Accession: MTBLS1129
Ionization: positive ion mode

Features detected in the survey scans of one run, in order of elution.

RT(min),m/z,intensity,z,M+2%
6.38,444.333,1.2e5,1,3
6.38,427.306,3.7e4,-,-
6.38,327.234,2.8e4,-,-
6.38,271.158,1.1e4,1,-
6.38,341.207,7.7e3,-,-
6.38,361.238,7.5e4,1,3
6.38,383.281,2.8e4,-,-
6.38,428.334,2.1e4,-,-
6.38,384.309,1.1e4,1,-
6.39,473.269,7.9e4,1,-
6.39,337.277,6.3e4,1,-
6.39,547.234,4.5e4,1,5
6.39,531.269,4.3e4,1,5
6.39,118.068,1.6e4,1,-
6.39,141.986,1.2e4,-,-
6.39,274.124,1.0e4,2,-
6.40,277.219,2.3e4,1,-
6.40,317.210,2.3e4,1,-
6.40,158.030,2.2e4,-,-
6.40,97.994,1.9e4,-,-
6.40,303.234,7.5e4,1,-
6.40,214.921,1.8e4,-,-
6.40,491.277,1.1e4,-,-
6.40,194.156,8.8e3,-,-
6.40,143.999,8.6e3,-,-
6.40,263.241,8.0e3,-,-
6.40,285.224,7.8e3,1,-
6.40,343.225,7.8e3,-,-
6.41,90.510,1.2e4,-,-
6.41,110.011,1.0e4,1,14
6.41,359.193,8.9e3,-,-
6.42,125.990,7.4e4,1,-
6.42,214.094,3.2e4,-,-
6.42,81.523,1.5e4,-,-
6.42,369.353,1.4e4,-,-
6.42,141.002,8.8e3,-,-
6.42,471.348,9.4e4,1,-
6.42,124.089,2.3e4,-,-
6.42,84.962,1.7e4,-,-
6.42,142.979,1.5e4,-,-
6.43,98.964,8.5e3,-,-
6.44,305.248,1.2e4,1,-
6.44,284.333,9.0e3,1,-
6.44,259.634,3.1e4,-,-
6.44,475.215,2.4e4,-,-
6.44,480.534,1.5e4,-,-
6.45,462.296,3.6e4,1,-
6.45,502.292,3.6e4,-,-
6.45,339.291,2.8e4,1,-
6.45,322.634,2.0e4,2,-
6.45,629.311,1.9e4,1,-
6.45,623.297,1.6e4,1,-
6.45,510.356,1.4e4,-,-
6.45,544.762,9.2e3,-,-
6.45,314.646,8.8e3,2,-
6.45,606.308,7.3e4,1,-
6.45,544.576,6.2e4,-,-
6.45,485.265,5.5e4,1,-
6.45,520.309,2.6e4,2,-
6.45,528.363,9.4e3,1,-
6.45,590.331,8.3e3,1,23
6.46,560.311,8.5e4,1,7
6.46,239.636,1.5e4,-,-
6.46,426.359,6.4e4,1,-
6.46,272.669,5.1e4,2,-
6.46,518.275,2.4e4,2,-
6.46,801.998,1.2e4,2,-
6.46,533.843,1.1e4,-,-
6.46,770.961,9.0e3,2,-
6.47,184.075,2.2e4,-,-
6.47,239.639,1.6e4,-,-
6.47,510.287,1.2e4,2,-
6.47,728.932,9.2e3,2,-
6.47,533.342,9.1e3,1,-
6.47,282.655,9.0e3,-,-
6.47,523.885,1.2e5,-,-
6.47,997.586,7.3e4,1,14
6.47,524.024,7.2e4,-,-
6.47,625.455,3.9e4,1,-
6.47,491.313,3.8e4,2,-
6.47,524.157,2.8e4,-,-
6.47,508.287,1.5e4,2,-
6.47,477.781,1.1e4,-,-
6.47,526.887,1.1e4,-,-
6.47,521.831,9.6e3,-,-
6.47,451.213,9.1e3,-,-
6.47,981.611,9.1e3,1,-
6.47,509.285,8.1e3,2,-
6.48,239.130,5.0e4,-,-
6.48,717.944,5.0e4,2,-
6.48,284.295,4.6e4,1,-
6.48,955.560,1.6e4,1,-
6.48,251.152,1.3e4,-,-
6.48,759.973,9.7e3,1,-
6.48,507.284,9.1e3,-,-
6.48,956.059,8.1e3,2,-
6.48,660.532,8.0e3,1,-
6.48,709.953,7.6e3,2,-
6.48,913.530,1.1e5,1,10
6.48,439.686,9.8e4,-,-
